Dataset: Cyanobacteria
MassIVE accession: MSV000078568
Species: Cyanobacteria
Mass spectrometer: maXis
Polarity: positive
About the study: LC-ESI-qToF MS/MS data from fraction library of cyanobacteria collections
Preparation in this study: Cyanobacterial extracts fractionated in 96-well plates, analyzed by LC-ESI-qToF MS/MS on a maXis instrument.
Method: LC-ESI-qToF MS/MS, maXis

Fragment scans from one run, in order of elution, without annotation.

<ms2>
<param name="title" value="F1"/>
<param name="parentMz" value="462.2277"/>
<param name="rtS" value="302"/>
<mass_to_charge>410.215 427.226 459.223 459.731 460.228</mass_to_charge>
<I>0.298 0.951 0.408 0.386 1.000</I>
</ms2>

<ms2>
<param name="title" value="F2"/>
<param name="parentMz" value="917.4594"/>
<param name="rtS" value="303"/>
<mass_to_charge>123.077 462.237 463.240 464.234 466.265 478.231 479.232 480.230 481.232 717.396</mass_to_charge>
<I>0.076 0.908 0.255 0.338 0.076 1.000 0.382 0.509 0.098 0.067</I>
</ms2>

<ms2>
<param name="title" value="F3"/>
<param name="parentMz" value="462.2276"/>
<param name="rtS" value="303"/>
<mass_to_charge>459.229 460.228</mass_to_charge>
<I>0.688 1.000</I>
</ms2>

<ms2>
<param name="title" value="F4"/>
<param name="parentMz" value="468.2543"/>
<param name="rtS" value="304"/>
<mass_to_charge>165.011 408.235 410.711 426.684 438.241 439.235 465.234 466.268</mass_to_charge>
<I>0.074 0.042 0.033 0.032 0.061 0.035 0.257 1.000</I>
</ms2>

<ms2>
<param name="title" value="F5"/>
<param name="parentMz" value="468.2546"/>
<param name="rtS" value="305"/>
<mass_to_charge>438.240 465.236 466.270</mass_to_charge>
<I>0.033 0.155 1.000</I>
</ms2>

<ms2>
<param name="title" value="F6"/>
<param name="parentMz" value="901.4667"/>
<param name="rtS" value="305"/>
<mass_to_charge>462.238 463.241 464.234 465.239 466.265 478.241 524.201</mass_to_charge>
<I>1.000 0.268 0.371 0.110 0.066 0.030 0.036</I>
</ms2>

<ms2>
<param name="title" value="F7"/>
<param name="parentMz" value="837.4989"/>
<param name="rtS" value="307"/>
<mass_to_charge>398.270 462.238 463.242 464.236 465.241</mass_to_charge>
<I>0.052 1.000 0.287 0.319 0.063</I>
</ms2>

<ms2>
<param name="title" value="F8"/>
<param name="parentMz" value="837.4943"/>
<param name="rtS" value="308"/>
<mass_to_charge>398.264 461.766 462.237 463.242 464.235 465.242</mass_to_charge>
<I>0.065 0.035 1.000 0.269 0.364 0.081</I>
</ms2>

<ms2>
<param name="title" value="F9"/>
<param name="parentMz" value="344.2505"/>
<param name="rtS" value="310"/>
<mass_to_charge>121.064 122.103 135.077 136.076 138.093 189.089 189.167 207.179 234.153 267.905</mass_to_charge>
<I>1.000 0.120 0.106 0.106 0.171 0.197 0.220 0.122 0.124 0.113</I>
</ms2>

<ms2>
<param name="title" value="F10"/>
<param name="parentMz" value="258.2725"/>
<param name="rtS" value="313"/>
<mass_to_charge>97.100 107.053 152.949 165.026 189.160 190.163 231.153 240.117 241.290 250.942</mass_to_charge>
<I>0.312 0.482 0.489 0.354 1.000 0.333 0.326 0.454 0.312 0.369</I>
</ms2>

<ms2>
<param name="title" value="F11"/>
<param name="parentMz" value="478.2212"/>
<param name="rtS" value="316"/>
<mass_to_charge>199.141 342.650 374.044 383.031 402.344 411.196 419.275 446.219 451.252 476.215</mass_to_charge>
<I>0.641 0.674 0.652 0.554 0.771 0.576 0.565 0.630 0.652 1.000</I>
</ms2>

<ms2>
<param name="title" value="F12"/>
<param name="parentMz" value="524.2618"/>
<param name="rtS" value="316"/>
<mass_to_charge>115.088 209.049 271.930 278.185 347.223 397.981 412.024 440.167 521.284 522.263</mass_to_charge>
<I>0.431 0.459 0.468 0.505 0.477 0.505 0.440 0.440 0.505 1.000</I>
</ms2>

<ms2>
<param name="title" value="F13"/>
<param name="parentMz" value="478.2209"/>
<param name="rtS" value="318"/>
<mass_to_charge>179.180 223.132 239.104 279.202 281.719 301.174 317.069 387.120 398.092 476.210</mass_to_charge>
<I>0.567 0.515 0.577 0.547 0.485 0.526 0.536 0.495 0.536 1.000</I>
</ms2>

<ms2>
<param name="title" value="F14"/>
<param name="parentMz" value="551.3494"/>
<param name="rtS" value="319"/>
<mass_to_charge>263.132 264.134 265.143 279.192 281.143 295.158 296.162 299.151 313.168 331.173</mass_to_charge>
<I>0.766 0.150 0.070 0.119 0.336 1.000 0.256 0.085 0.444 0.112</I>
</ms2>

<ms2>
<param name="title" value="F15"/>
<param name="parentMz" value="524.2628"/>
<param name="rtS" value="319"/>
<mass_to_charge>189.133 202.103 383.226 410.204 451.292 492.248 493.246 494.233 496.217 496.255</mass_to_charge>
<I>0.430 0.347 0.378 0.420 0.337 0.726 0.389 1.000 0.430 0.332</I>
</ms2>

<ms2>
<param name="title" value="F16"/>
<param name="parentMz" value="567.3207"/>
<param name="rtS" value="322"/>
<mass_to_charge>233.102 279.103 297.116 311.129 329.141 342.146 534.297 535.310 536.315 565.339</mass_to_charge>
<I>0.237 0.845 0.410 0.409 0.373 0.418 0.214 1.000 0.282 0.325</I>
</ms2>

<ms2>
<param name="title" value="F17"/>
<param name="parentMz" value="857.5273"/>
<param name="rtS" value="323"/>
<mass_to_charge>235.101 300.206 301.174 302.178 303.179 579.354 580.358 599.300 727.975 854.542</mass_to_charge>
<I>0.040 0.037 1.000 0.135 0.051 0.090 0.054 0.040 0.037 0.038</I>
</ms2>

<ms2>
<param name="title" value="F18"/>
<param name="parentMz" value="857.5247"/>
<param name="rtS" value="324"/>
<mass_to_charge>232.842 300.844 301.174 302.178 526.310 579.361 599.287 853.484 854.545 855.405</mass_to_charge>
<I>0.039 0.039 1.000 0.155 0.052 0.125 0.041 0.041 0.039 0.047</I>
</ms2>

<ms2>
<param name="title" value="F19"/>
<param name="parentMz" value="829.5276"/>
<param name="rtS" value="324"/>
<mass_to_charge>282.046 301.174 507.226 573.341 574.348 575.345 577.336 579.357</mass_to_charge>
<I>0.031 0.277 0.045 1.000 0.379 0.147 0.053 0.146</I>
</ms2>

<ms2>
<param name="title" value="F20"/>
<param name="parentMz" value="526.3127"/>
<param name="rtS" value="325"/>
<mass_to_charge>180.045 207.173 284.199 308.121 382.704 384.255 421.355 451.287 486.221 524.272</mass_to_charge>
<I>0.074 0.122 0.080 0.094 0.095 0.103 0.077 0.123 0.129 1.000</I>
</ms2>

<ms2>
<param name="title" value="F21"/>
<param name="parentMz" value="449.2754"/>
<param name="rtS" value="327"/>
<mass_to_charge>201.064 214.929 217.065 256.034 271.159 313.179 337.285 338.222 447.222 447.733</mass_to_charge>
<I>0.796 0.695 0.865 0.898 0.729 0.916 0.712 0.814 0.831 1.000</I>
</ms2>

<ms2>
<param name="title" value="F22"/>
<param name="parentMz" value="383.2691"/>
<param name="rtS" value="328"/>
<mass_to_charge>121.062 133.086 165.091 209.116 253.140 271.155 272.158 277.211 295.158 381.259</mass_to_charge>
<I>0.161 0.115 0.212 0.126 0.081 1.000 0.196 0.120 0.077 0.141</I>
</ms2>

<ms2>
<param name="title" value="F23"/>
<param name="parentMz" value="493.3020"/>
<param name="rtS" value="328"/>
<mass_to_charge>127.028 186.088 195.069 197.090 237.126 404.215 445.222 448.968 461.243 476.921</mass_to_charge>
<I>0.814 0.814 0.907 0.796 1.000 0.870 0.814 0.870 0.944 0.944</I>
</ms2>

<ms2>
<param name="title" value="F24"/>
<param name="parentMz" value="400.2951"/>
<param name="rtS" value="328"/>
<mass_to_charge>121.064 147.077 163.112 209.118 233.195 271.154 272.157 354.199 383.279 384.284</mass_to_charge>
<I>0.124 0.115 0.113 0.133 0.152 1.000 0.240 0.129 0.386 0.165</I>
</ms2>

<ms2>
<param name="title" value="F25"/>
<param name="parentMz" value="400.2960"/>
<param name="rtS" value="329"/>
<mass_to_charge>121.062 183.115 233.189 263.136 271.155 272.159 273.940 354.199 383.277 384.281</mass_to_charge>
<I>0.095 0.081 0.094 0.071 1.000 0.273 0.070 0.074 0.325 0.093</I>
</ms2>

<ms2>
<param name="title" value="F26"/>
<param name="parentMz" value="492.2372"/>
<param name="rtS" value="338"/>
<mass_to_charge>109.033 232.979 301.180 377.196 407.222 431.236 449.162 490.250 490.304 490.573</mass_to_charge>
<I>0.487 0.452 0.469 0.435 0.461 0.444 0.504 0.652 1.000 0.504</I>
</ms2>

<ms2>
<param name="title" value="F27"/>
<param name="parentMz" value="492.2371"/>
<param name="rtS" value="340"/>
<mass_to_charge>133.090 215.998 322.150 327.232 344.344 458.183 459.193 460.181 461.187 461.220</mass_to_charge>
<I>0.434 0.613 0.450 0.450 0.496 1.000 0.899 0.961 0.566 0.442</I>
</ms2>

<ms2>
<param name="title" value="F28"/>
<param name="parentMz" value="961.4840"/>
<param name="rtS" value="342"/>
<mass_to_charge>492.247 493.250 494.245 495.249</mass_to_charge>
<I>1.000 0.229 0.347 0.097</I>
</ms2>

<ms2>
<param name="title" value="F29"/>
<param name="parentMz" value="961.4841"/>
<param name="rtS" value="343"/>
<mass_to_charge>492.249 493.250 494.247 495.245 496.251</mass_to_charge>
<I>1.000 0.281 0.356 0.072 0.031</I>
</ms2>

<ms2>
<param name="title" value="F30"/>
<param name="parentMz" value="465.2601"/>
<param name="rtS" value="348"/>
<mass_to_charge>173.000 193.081 236.982 267.963 313.873 426.059 436.205 451.374 454.747 463.322</mass_to_charge>
<I>0.883 0.850 0.833 0.733 0.983 1.000 0.783 0.767 0.800 0.850</I>
</ms2>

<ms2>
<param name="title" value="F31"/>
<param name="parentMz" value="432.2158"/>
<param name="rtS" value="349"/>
<mass_to_charge>125.095 174.062 343.150 345.282 364.185 367.124 374.979 378.282 429.319 429.732</mass_to_charge>
<I>0.591 0.494 0.578 0.639 0.723 0.771 0.627 0.566 1.000 0.530</I>
</ms2>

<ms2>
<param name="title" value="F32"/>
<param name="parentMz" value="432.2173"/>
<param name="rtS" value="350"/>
<mass_to_charge>104.082 111.121 226.962 294.932 357.392 403.231 415.241 427.840 429.311 430.319</mass_to_charge>
<I>0.671 0.829 1.000 0.700 0.685 0.757 0.671 0.800 0.842 0.914</I>
</ms2>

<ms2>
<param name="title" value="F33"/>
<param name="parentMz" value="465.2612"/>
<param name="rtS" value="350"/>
<mass_to_charge>121.103 149.063 167.028 169.041 335.212 418.250 421.033 434.751 436.263 463.307</mass_to_charge>
<I>0.819 0.875 0.736 0.653 0.667 1.000 0.667 0.764 1.000 0.931</I>
</ms2>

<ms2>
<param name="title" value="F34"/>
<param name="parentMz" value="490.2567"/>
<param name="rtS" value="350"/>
<mass_to_charge>188.075 232.053 305.133 332.996 365.155 367.108 397.048 406.278 415.221 456.267</mass_to_charge>
<I>0.602 0.602 0.735 0.831 1.000 0.615 0.578 0.578 0.651 0.783</I>
</ms2>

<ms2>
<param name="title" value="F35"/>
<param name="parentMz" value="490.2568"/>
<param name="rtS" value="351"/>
<mass_to_charge>183.081 241.155 285.174 291.229 373.201 383.146 406.164 430.851 487.260 487.335</mass_to_charge>
<I>0.845 0.718 0.845 0.704 0.746 1.000 0.888 0.760 0.732 0.789</I>
</ms2>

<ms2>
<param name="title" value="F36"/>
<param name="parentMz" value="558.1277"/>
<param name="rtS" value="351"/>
<mass_to_charge>220.932 356.963 379.220 429.352 430.900 473.314 489.085 500.989 555.222 556.145</mass_to_charge>
<I>0.124 0.122 0.107 0.118 0.104 0.124 0.118 0.124 0.171 1.000</I>
</ms2>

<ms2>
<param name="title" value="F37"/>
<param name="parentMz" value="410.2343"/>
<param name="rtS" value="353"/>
<mass_to_charge>155.025 157.023 172.049 371.165 378.218 379.220 380.216 381.253 408.227 410.230</mass_to_charge>
<I>0.165 0.141 0.121 0.097 1.000 0.128 0.407 0.091 0.664 0.344</I>
</ms2>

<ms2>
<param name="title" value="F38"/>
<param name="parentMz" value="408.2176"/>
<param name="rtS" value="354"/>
<mass_to_charge>97.102 137.149 172.051 297.042 298.079 325.061 365.163 366.038 378.215 379.228</mass_to_charge>
<I>0.382 0.389 0.437 0.354 0.458 0.396 0.354 0.354 1.000 0.646</I>
</ms2>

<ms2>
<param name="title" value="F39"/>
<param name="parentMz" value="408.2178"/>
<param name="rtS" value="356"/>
<mass_to_charge>155.022 378.221 405.262</mass_to_charge>
<I>0.518 1.000 0.584</I>
</ms2>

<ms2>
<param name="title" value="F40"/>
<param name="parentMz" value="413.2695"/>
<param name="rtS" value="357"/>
<mass_to_charge>153.056 177.170 189.163 232.069 236.200 237.202 381.255 382.257 410.225 411.228</mass_to_charge>
<I>0.090 0.098 0.092 0.090 0.338 0.103 0.382 0.156 1.000 0.794</I>
</ms2>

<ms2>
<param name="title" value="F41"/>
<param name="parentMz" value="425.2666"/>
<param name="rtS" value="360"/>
<mass_to_charge>218.022 288.922 309.278 345.220 346.890 349.230 378.174 385.208 393.827 423.247</mass_to_charge>
<I>0.391 0.470 1.000 0.550 0.338 0.358 0.338 0.324 0.391 0.331</I>
</ms2>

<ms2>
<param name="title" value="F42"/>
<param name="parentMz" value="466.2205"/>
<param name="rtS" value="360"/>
<mass_to_charge>129.028 151.094 178.064 192.071 213.029 230.057 436.227 437.227 463.782 464.280</mass_to_charge>
<I>0.335 0.360 0.341 0.347 0.798 0.671 1.000 0.469 0.603 0.500</I>
</ms2>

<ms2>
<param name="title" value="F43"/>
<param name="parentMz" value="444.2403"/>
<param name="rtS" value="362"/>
<mass_to_charge>132.020 138.053 188.050 380.198 381.204 382.193 412.226 413.225 414.225 441.267</mass_to_charge>
<I>0.346 0.191 0.184 0.555 0.255 0.242 1.000 0.328 0.316 0.183</I>
</ms2>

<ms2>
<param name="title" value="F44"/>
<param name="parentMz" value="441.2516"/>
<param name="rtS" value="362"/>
<mass_to_charge>120.047 153.057 157.001 174.031 188.045 207.173 380.197 412.225 413.226 438.222</mass_to_charge>
<I>0.102 0.119 0.110 0.154 0.224 0.097 0.355 1.000 0.128 0.120</I>
</ms2>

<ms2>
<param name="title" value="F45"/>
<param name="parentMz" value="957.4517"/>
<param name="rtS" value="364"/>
<mass_to_charge>490.234 491.236 492.231 493.232</mass_to_charge>
<I>1.000 0.279 0.320 0.056</I>
</ms2>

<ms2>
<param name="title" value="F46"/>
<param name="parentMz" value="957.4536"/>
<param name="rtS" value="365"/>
<mass_to_charge>490.234 491.236 492.231 493.233</mass_to_charge>
<I>1.000 0.263 0.309 0.074</I>
</ms2>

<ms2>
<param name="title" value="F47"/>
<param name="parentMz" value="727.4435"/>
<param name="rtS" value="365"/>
<mass_to_charge>194.081 201.168 261.123 267.160 436.226 490.229 495.209 536.451 542.192 675.403</mass_to_charge>
<I>0.662 0.735 0.662 0.662 1.000 0.662 0.676 0.662 0.750 0.706</I>
</ms2>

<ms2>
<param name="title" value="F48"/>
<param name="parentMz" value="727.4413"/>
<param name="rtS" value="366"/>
<mass_to_charge>164.071 213.025 412.327 472.186 487.247 488.223 491.218 491.752 525.882 723.520</mass_to_charge>
<I>0.612 0.541 0.730 0.765 0.788 1.000 0.612 0.600 0.706 0.929</I>
</ms2>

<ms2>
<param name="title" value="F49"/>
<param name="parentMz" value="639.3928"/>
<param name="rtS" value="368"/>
<mass_to_charge>163.987 286.045 293.223 332.191 353.134 391.197 478.578 506.262 623.340 636.458</mass_to_charge>
<I>0.667 0.803 1.000 0.894 0.713 0.834 0.788 0.773 0.713 0.682</I>
</ms2>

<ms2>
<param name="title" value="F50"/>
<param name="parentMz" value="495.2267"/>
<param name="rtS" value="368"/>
<mass_to_charge>462.240 492.230 492.356 493.235</mass_to_charge>
<I>0.033 1.000 0.035 0.649</I>
</ms2>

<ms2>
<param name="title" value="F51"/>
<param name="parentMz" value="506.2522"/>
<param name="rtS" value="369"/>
<mass_to_charge>133.981 179.079 213.043 232.129 348.749 367.276 460.230 463.781 471.158 504.243</mass_to_charge>
<I>0.610 0.622 0.622 0.634 0.707 0.647 0.781 0.707 0.744 1.000</I>
</ms2>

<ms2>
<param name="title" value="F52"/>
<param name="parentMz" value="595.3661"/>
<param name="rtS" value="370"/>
<mass_to_charge>107.047 140.143 142.052 243.127 277.114 376.195 492.277 516.770 552.300 593.373</mass_to_charge>
<I>0.884 0.827 0.770 0.904 0.827 0.808 0.923 0.981 1.000 0.865</I>
</ms2>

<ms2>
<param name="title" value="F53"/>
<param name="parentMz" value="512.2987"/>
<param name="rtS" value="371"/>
<mass_to_charge>176.035 308.246 332.231 366.712 417.224 479.298 496.353 509.245 509.281 510.283</mass_to_charge>
<I>0.587 0.619 0.652 0.565 0.641 0.554 0.598 1.000 0.565 1.000</I>
</ms2>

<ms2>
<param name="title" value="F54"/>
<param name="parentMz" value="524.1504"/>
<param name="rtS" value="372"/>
<mass_to_charge>209.113 261.181 335.008 421.070 444.152 449.204 463.893 498.506 499.257 522.230</mass_to_charge>
<I>0.758 0.742 0.810 0.776 0.742 0.948 0.758 0.862 1.000 0.879</I>
</ms2>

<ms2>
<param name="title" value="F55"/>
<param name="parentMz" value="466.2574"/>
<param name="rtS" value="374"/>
<mass_to_charge>166.082 416.233 418.231 436.260 437.233 448.256 463.298 463.766 464.272 464.305</mass_to_charge>
<I>0.677 0.637 0.871 0.742 0.637 0.621 1.000 0.823 0.589 0.734</I>
</ms2>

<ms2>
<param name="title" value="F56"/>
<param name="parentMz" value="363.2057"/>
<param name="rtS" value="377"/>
<mass_to_charge>205.867 236.161 257.984 261.107 309.128 322.779 339.916 344.880 361.146 361.309</mass_to_charge>
<I>0.750 0.714 1.000 0.822 0.768 0.732 0.768 0.839 0.929 0.786</I>
</ms2>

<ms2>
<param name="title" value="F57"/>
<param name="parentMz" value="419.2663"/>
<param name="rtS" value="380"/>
<mass_to_charge>127.033 147.041 171.058 199.902 281.932 293.127 360.900 386.273 417.145 417.221</mass_to_charge>
<I>0.403 0.403 0.387 0.427 0.371 0.484 0.532 0.435 1.000 0.508</I>
</ms2>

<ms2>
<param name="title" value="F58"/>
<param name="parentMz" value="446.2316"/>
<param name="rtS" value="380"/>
<mass_to_charge>159.009 193.125 195.873 269.183 365.158 391.708 393.104 394.252 412.262 444.277</mass_to_charge>
<I>0.703 0.766 0.828 0.969 0.797 0.719 0.766 1.000 0.719 0.813</I>
</ms2>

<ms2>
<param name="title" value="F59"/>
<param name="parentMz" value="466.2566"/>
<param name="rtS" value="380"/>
<mass_to_charge>133.068 153.053 165.105 188.072 188.100 253.122 436.226 463.302 464.260 464.306</mass_to_charge>
<I>0.160 0.160 0.270 0.189 0.166 0.176 0.264 1.000 0.176 0.948</I>
</ms2>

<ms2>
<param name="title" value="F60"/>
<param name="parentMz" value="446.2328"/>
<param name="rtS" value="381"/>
<mass_to_charge>277.217 321.140 343.044 386.459 394.229 396.242 412.224 414.223 423.196 436.038</mass_to_charge>
<I>0.691 0.778 0.667 0.654 0.803 0.667 0.827 1.000 0.630 0.766</I>
</ms2>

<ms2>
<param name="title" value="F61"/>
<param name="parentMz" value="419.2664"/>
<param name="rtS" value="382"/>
<mass_to_charge>145.116 164.913 230.044 293.139 333.164 350.889 351.158 355.933 363.942 386.269</mass_to_charge>
<I>0.809 0.618 0.677 1.000 0.941 0.779 0.736 0.809 0.647 0.691</I>
</ms2>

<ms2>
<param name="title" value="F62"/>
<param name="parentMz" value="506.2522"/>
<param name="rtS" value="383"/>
<mass_to_charge>504.249</mass_to_charge>
<I>1.000</I>
</ms2>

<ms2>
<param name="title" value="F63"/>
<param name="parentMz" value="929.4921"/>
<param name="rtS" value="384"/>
<mass_to_charge>446.243 447.244 448.241 449.240 504.246 506.265 507.262 508.261</mass_to_charge>
<I>1.000 0.411 0.322 0.079 0.032 0.229 0.062 0.054</I>
</ms2>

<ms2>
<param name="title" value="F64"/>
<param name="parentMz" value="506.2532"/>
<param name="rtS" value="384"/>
<mass_to_charge>503.761 504.251</mass_to_charge>
<I>0.319 1.000</I>
</ms2>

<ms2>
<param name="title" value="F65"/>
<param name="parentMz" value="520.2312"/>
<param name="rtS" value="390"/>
<mass_to_charge>93.999 236.176 321.143 342.222 353.122 424.470 424.999 478.185 517.363 518.387</mass_to_charge>
<I>0.683 0.651 0.794 0.873 0.715 0.794 0.809 0.683 0.937 1.000</I>
</ms2>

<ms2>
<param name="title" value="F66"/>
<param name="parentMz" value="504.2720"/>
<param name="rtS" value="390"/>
<mass_to_charge>177.111 181.085 195.099 200.063 250.059 287.976 340.303 370.943 397.170 400.250</mass_to_charge>
<I>0.883 1.000 0.981 0.981 0.863 1.000 0.784 0.824 0.921 0.863</I>
</ms2>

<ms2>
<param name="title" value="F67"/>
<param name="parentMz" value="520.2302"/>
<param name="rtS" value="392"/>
<mass_to_charge>136.078 181.165 224.106 226.085 413.013 464.055 464.230 482.325 486.293 489.494</mass_to_charge>
<I>0.750 1.000 0.867 0.667 0.850 0.950 0.733 0.900 0.684 0.834</I>
</ms2>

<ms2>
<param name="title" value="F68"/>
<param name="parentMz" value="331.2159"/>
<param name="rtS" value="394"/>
<mass_to_charge>171.113 191.136 214.918 226.154 251.122 270.314 287.319 287.916 329.166 329.203</mass_to_charge>
<I>0.750 0.683 0.816 0.816 0.717 0.800 0.766 0.883 0.850 1.000</I>
</ms2>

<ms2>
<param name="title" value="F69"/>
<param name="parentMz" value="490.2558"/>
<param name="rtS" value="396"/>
<mass_to_charge>263.124 312.082 383.164 402.656 412.224 418.729 426.302 434.204 487.302 488.350</mass_to_charge>
<I>0.097 0.103 0.094 0.101 0.105 0.112 0.101 1.000 0.116 0.165</I>
</ms2>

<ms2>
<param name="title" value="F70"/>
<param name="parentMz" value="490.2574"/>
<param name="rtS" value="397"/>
<mass_to_charge>153.095 163.071 235.135 288.922 292.960 378.313 402.484 425.123 487.315 488.326</mass_to_charge>
<I>0.454 0.465 0.465 1.000 0.444 0.444 0.576 0.465 0.606 0.646</I>
</ms2>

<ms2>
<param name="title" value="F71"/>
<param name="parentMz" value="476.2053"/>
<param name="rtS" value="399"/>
<mass_to_charge>129.993 151.074 171.115 444.957 450.239 452.240 460.273 473.343 474.354 474.394</mass_to_charge>
<I>0.249 0.240 0.240 0.258 0.615 0.315 0.277 0.709 1.000 0.258</I>
</ms2>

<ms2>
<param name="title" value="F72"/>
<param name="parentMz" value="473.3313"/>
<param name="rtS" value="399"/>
<mass_to_charge>214.915 215.052 217.041 315.904 331.205 367.238 412.084 424.208 450.187 455.949</mass_to_charge>
<I>0.797 0.762 0.966 1.000 0.915 0.830 0.983 0.797 0.797 0.881</I>
</ms2>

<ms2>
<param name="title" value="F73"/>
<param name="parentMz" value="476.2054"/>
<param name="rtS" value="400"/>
<mass_to_charge>217.158 233.839 358.186 379.685 380.201 397.163 450.242 473.335 474.343 474.395</mass_to_charge>
<I>0.331 0.300 0.319 0.331 0.381 0.431 0.381 1.000 0.600 0.425</I>
</ms2>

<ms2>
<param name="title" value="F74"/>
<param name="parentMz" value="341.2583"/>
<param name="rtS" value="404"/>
<mass_to_charge>153.095 163.096 208.124 230.021 248.122 256.924 270.115 319.022 339.175 339.250</mass_to_charge>
<I>0.846 0.861 0.815 0.784 0.892 0.769 0.784 0.784 1.000 0.892</I>
</ms2>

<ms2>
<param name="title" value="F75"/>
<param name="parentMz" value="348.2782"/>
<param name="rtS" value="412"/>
<mass_to_charge>140.035 159.995 179.095 215.104 258.013 278.983 298.127 307.101 311.694 321.197</mass_to_charge>
<I>0.690 0.733 0.817 0.690 0.775 0.690 0.704 0.775 0.746 1.000</I>
</ms2>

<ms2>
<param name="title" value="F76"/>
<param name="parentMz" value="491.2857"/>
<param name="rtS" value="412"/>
<mass_to_charge>169.047 190.114 227.125 285.130 350.901 367.173 379.165 403.147 406.792 453.299</mass_to_charge>
<I>0.796 0.857 0.857 0.878 1.000 0.837 0.837 0.857 0.898 0.919</I>
</ms2>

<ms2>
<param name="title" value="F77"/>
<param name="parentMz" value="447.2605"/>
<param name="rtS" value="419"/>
<mass_to_charge>158.959 176.987 197.232 280.161 298.918 310.802 312.890 360.885 395.681 411.313</mass_to_charge>
<I>0.918 1.000 0.754 0.672 0.738 0.672 0.852 0.656 0.951 0.672</I>
</ms2>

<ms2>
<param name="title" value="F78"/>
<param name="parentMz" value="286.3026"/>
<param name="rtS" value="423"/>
<mass_to_charge>97.102 133.999 158.115 220.934 227.087 268.301 269.308 273.752 284.293 284.329</mass_to_charge>
<I>0.293 0.329 0.251 0.557 0.287 0.245 0.263 0.245 0.240 1.000</I>
</ms2>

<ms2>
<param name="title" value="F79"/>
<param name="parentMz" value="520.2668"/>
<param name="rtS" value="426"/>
<mass_to_charge>185.130 298.935 313.172 362.145 396.326 449.157 498.499 505.305 517.356 518.270</mass_to_charge>
<I>0.758 0.710 0.951 0.758 0.710 0.726 0.790 0.936 0.790 1.000</I>
</ms2>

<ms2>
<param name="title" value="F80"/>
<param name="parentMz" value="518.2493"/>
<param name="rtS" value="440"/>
<mass_to_charge>177.050 187.110 249.104 293.203 355.171 356.170 376.716 467.259 498.292 515.309</mass_to_charge>
<I>0.434 0.752 0.699 1.000 0.407 0.451 0.505 0.416 0.442 0.681</I>
</ms2>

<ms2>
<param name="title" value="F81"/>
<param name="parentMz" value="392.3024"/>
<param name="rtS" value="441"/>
<mass_to_charge>195.119 196.855 221.172 222.175 250.182 276.186 290.199 293.204 294.128 333.901</mass_to_charge>
<I>0.416 0.407 0.805 0.425 1.000 0.513 0.425 0.584 0.407 0.398</I>
</ms2>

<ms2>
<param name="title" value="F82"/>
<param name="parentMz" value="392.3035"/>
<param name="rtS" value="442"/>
<mass_to_charge>121.059 149.020 150.085 221.172 222.149 222.177 236.162 250.177 374.304 375.301</mass_to_charge>
<I>0.249 0.329 0.303 1.000 0.209 0.347 0.671 0.610 0.686 0.227</I>
</ms2>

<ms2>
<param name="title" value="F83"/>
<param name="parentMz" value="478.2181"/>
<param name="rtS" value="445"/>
<mass_to_charge>163.020 225.227 251.156 293.205 322.210 427.325 441.751 461.383 475.144 475.265</mass_to_charge>
<I>0.742 1.000 0.774 0.677 0.677 0.629 0.903 0.871 0.597 0.677</I>
</ms2>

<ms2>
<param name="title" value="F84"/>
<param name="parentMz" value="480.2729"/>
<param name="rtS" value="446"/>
<mass_to_charge>122.066 159.102 261.030 262.179 279.961 299.923 330.940 477.285 478.230 478.287</mass_to_charge>
<I>0.339 0.333 0.315 0.315 0.399 0.310 0.375 0.440 1.000 0.530</I>
</ms2>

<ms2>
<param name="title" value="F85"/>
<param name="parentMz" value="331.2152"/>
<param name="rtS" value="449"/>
<mass_to_charge>210.110 216.871 224.171 240.268 255.073 261.126 273.880 293.161 329.170 329.214</mass_to_charge>
<I>0.522 0.489 0.556 0.522 0.556 0.456 0.478 0.600 0.722 1.000</I>
</ms2>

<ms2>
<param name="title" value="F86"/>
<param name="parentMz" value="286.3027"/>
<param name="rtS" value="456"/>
<mass_to_charge>140.066 155.108 157.987 181.157 189.166 220.932 228.005 242.743 266.996 284.300</mass_to_charge>
<I>0.568 0.555 0.531 0.679 1.000 0.555 0.531 0.778 0.679 0.765</I>
</ms2>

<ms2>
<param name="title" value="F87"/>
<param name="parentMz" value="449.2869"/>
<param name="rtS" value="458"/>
<mass_to_charge>158.962 168.052 169.042 211.106 313.175 355.167 363.187 420.266 421.268 447.281</mass_to_charge>
<I>0.387 0.345 0.267 0.696 0.262 0.283 0.304 1.000 0.513 0.387</I>
</ms2>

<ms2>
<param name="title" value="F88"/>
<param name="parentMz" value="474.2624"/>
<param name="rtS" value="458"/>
<mass_to_charge>129.991 159.115 256.965 267.055 267.117 320.876 327.272 327.931 439.975 456.267</mass_to_charge>
<I>0.690 0.811 0.725 0.914 1.000 0.741 0.741 0.673 0.725 0.707</I>
</ms2>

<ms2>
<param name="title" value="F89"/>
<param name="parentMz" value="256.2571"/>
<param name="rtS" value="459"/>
<mass_to_charge>105.944 119.087 133.107 162.137 163.112 179.968 190.166 229.137 239.208 248.250</mass_to_charge>
<I>0.931 0.776 1.000 0.931 0.793 0.879 0.759 0.845 0.707 0.828</I>
</ms2>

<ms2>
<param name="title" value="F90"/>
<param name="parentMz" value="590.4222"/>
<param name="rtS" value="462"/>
<mass_to_charge>246.179 272.200 291.221 304.224 306.210 320.214 353.214 428.310 430.335 548.401</mass_to_charge>
<I>0.553 0.787 0.564 0.893 1.000 0.553 0.681 0.585 0.585 0.607</I>
</ms2>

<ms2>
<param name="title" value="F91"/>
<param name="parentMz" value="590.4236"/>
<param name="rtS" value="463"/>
<mass_to_charge>178.082 291.207 304.223 416.309 430.330 447.342 476.330 572.424 575.844 588.376</mass_to_charge>
<I>0.197 0.159 1.000 0.256 0.388 0.173 0.272 0.221 0.143 0.175</I>
</ms2>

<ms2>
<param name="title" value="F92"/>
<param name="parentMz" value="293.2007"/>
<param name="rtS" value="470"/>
<mass_to_charge>109.104 135.122 140.108 160.131 209.038 250.180 267.166 273.215 277.212 291.191</mass_to_charge>
<I>0.546 0.637 0.580 0.864 0.591 0.671 0.546 0.773 0.568 1.000</I>
</ms2>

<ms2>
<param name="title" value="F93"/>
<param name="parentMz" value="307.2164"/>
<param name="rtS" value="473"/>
<mass_to_charge>93.069 109.101 160.012 218.130 233.121 243.143 286.142 288.910 305.156 305.223</mass_to_charge>
<I>0.182 0.137 0.137 0.155 0.141 0.168 0.155 0.182 1.000 0.175</I>
</ms2>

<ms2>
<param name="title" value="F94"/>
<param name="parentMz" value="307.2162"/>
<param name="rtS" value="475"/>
<mass_to_charge>149.129 161.135 173.929 180.042 217.038 230.099 254.254 266.116 305.157 305.208</mass_to_charge>
<I>0.105 0.101 0.101 0.109 0.103 0.112 0.109 0.149 1.000 0.120</I>
</ms2>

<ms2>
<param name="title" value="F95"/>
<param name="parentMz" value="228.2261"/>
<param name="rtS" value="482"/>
<mass_to_charge>103.937 114.966 128.950 136.122 143.957 145.937 183.067 186.953 203.143 207.897</mass_to_charge>
<I>0.457 0.565 0.554 0.500 0.478 0.771 0.467 1.000 0.696 0.489</I>
</ms2>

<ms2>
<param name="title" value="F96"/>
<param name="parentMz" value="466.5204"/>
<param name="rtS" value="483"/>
<mass_to_charge>135.001 155.108 197.110 242.281 284.170 300.841 434.386 463.292 463.782 464.294</mass_to_charge>
<I>0.316 0.316 0.342 0.553 0.322 0.395 0.388 1.000 0.401 0.533</I>
</ms2>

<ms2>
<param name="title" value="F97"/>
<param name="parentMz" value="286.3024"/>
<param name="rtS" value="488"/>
<mass_to_charge>141.163 145.104 147.111 188.171 207.179 220.936 229.236 232.927 253.198 284.302</mass_to_charge>
<I>0.478 0.487 0.356 0.365 0.383 0.356 0.391 0.461 0.417 1.000</I>
</ms2>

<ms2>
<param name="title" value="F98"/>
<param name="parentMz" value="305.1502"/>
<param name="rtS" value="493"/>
<mass_to_charge>175.976 176.032 197.143 207.080 225.117 235.137 285.264 287.075 302.340 303.110</mass_to_charge>
<I>0.571 0.559 0.559 0.535 0.500 0.500 0.512 0.667 0.643 1.000</I>
</ms2>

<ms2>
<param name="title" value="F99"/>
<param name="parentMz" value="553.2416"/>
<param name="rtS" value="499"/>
<mass_to_charge>188.108 214.151 226.962 270.966 331.176 403.273 419.177 550.312 551.353 551.423</mass_to_charge>
<I>0.360 0.253 0.281 0.275 0.258 0.275 0.309 0.258 1.000 0.427</I>
</ms2>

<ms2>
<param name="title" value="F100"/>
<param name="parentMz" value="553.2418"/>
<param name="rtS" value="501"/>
<mass_to_charge>128.951 133.065 133.109 419.179 438.757 465.238 478.818 519.325 551.293 551.354</mass_to_charge>
<I>0.203 0.199 0.188 0.301 0.177 0.203 0.177 0.184 0.214 1.000</I>
</ms2>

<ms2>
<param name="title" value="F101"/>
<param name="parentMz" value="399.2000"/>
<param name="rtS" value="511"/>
<mass_to_charge>243.075 265.968 273.225 300.144 307.855 315.126 321.243 327.200 362.179 397.214</mass_to_charge>
<I>0.924 0.962 0.924 0.887 0.868 1.000 0.887 0.905 0.962 0.962</I>
</ms2>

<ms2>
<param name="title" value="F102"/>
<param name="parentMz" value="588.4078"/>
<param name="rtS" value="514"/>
<mass_to_charge>173.079 278.203 304.229 305.290 330.224 374.272 375.280 390.268 446.289 585.309</mass_to_charge>
<I>0.543 1.000 0.607 0.511 0.575 0.883 0.521 0.553 0.681 0.543</I>
</ms2>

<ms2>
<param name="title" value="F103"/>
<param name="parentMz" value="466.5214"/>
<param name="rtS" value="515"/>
<mass_to_charge>218.075 218.951 243.286 291.861 330.915 349.103 374.248 442.195 464.193 464.356</mass_to_charge>
<I>0.593 0.580 1.000 0.506 0.543 0.580 0.543 0.519 0.593 0.506</I>
</ms2>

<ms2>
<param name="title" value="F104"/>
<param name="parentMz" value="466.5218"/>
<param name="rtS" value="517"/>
<mass_to_charge>131.073 227.206 239.153 276.127 298.972 336.174 434.389 463.278 463.311 464.771</mass_to_charge>
<I>0.465 0.401 0.401 0.417 0.409 0.472 0.417 0.732 1.000 0.504</I>
</ms2>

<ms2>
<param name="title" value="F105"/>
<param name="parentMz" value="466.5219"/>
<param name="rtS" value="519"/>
<mass_to_charge>130.936 193.098 244.031 248.824 250.132 295.158 322.911 327.938 375.816 463.297</mass_to_charge>
<I>0.520 0.422 0.422 0.422 0.510 0.422 0.451 0.431 0.442 1.000</I>
</ms2>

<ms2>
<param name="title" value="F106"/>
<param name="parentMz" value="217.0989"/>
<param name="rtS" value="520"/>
<mass_to_charge>129.993 185.044 194.134 200.973 215.090 215.123</mass_to_charge>
<I>0.622 0.500 0.573 0.463 1.000 0.988</I>
</ms2>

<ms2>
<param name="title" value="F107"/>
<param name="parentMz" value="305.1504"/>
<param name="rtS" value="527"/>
<mass_to_charge>84.077 171.110 215.148 224.010 231.214 274.209 275.209 301.794 303.102 303.137</mass_to_charge>
<I>0.527 0.554 0.662 0.703 0.513 0.676 0.622 0.541 0.892 1.000</I>
</ms2>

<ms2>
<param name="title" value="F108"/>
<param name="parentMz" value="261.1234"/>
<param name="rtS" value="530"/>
<mass_to_charge>136.927 174.136 192.010 201.180 217.860 243.081 259.084 259.281</mass_to_charge>
<I>0.231 0.219 0.243 0.237 0.213 0.243 1.000 0.414</I>
</ms2>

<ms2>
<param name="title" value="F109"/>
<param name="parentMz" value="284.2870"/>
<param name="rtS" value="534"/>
<mass_to_charge>75.901 102.087 114.095 116.105 130.127 141.961 173.981 177.161 212.839 282.285</mass_to_charge>
<I>1.000 0.643 0.629 0.686 0.757 0.771 0.686 0.657 0.714 0.672</I>
</ms2>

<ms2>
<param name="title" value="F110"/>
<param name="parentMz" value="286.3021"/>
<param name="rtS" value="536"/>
<mass_to_charge>133.086 172.177 175.143 206.888 220.936 247.905 264.285 268.294 283.184 284.296</mass_to_charge>
<I>0.072 0.088 0.059 0.068 0.134 0.059 0.073 0.078 0.060 1.000</I>
</ms2>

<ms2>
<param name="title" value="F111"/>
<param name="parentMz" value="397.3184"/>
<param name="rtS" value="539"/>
<mass_to_charge>123.953 141.956 173.065 181.013 205.097 260.127 289.184 299.275 394.220 395.198</mass_to_charge>
<I>0.495 0.466 0.456 0.612 0.437 0.495 0.534 0.427 0.466 1.000</I>
</ms2>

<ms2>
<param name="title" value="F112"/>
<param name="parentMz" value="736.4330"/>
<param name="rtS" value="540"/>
<mass_to_charge>158.967 226.952 279.195 294.939 480.253 481.243 482.245 665.445 667.624 688.824</mass_to_charge>
<I>0.390 0.445 0.440 0.335 1.000 0.593 0.346 0.280 0.264 0.280</I>
</ms2>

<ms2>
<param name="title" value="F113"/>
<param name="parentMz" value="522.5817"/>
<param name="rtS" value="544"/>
<mass_to_charge>184.889 195.069 317.913 321.878 361.111 371.188 385.145 498.492 519.515 520.570</mass_to_charge>
<I>0.473 0.411 0.589 0.554 0.473 0.402 0.393 0.491 0.482 1.000</I>
</ms2>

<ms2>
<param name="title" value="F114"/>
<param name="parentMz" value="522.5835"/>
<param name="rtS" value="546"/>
<mass_to_charge>129.057 163.906 184.894 215.104 270.316 306.888 389.282 519.325 519.437 520.537</mass_to_charge>
<I>0.682 0.511 1.000 0.568 0.671 0.534 0.500 0.739 0.523 0.568</I>
</ms2>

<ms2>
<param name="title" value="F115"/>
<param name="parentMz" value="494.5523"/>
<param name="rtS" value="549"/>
<mass_to_charge>173.081 242.284 385.235 415.927 429.166 450.267 464.290 471.277 472.899 480.298</mass_to_charge>
<I>0.737 0.842 0.807 0.755 1.000 0.737 0.895 0.772 0.895 0.825</I>
</ms2>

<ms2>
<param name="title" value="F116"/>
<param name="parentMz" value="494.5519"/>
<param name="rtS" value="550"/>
<mass_to_charge>131.071 226.950 226.976 243.308 271.320 357.155 385.220 395.183 437.229 492.550</mass_to_charge>
<I>0.535 1.000 0.594 0.436 0.426 0.426 0.436 0.455 0.436 0.634</I>
</ms2>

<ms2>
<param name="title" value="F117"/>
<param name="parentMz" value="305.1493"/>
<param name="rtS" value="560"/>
<mass_to_charge>149.021 162.913 239.895 240.191 260.114 270.880 303.066 303.104 303.132 303.172</mass_to_charge>
<I>0.419 0.514 0.467 0.352 0.428 0.390 0.467 0.286 0.486 1.000</I>
</ms2>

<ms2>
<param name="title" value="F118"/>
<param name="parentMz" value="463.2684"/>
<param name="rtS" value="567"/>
<mass_to_charge>262.886 280.891 373.124 378.213 389.223 393.208 394.220 413.973 423.209 461.259</mass_to_charge>
<I>0.667 0.584 0.667 0.653 0.680 1.000 0.653 0.667 0.597 0.584</I>
</ms2>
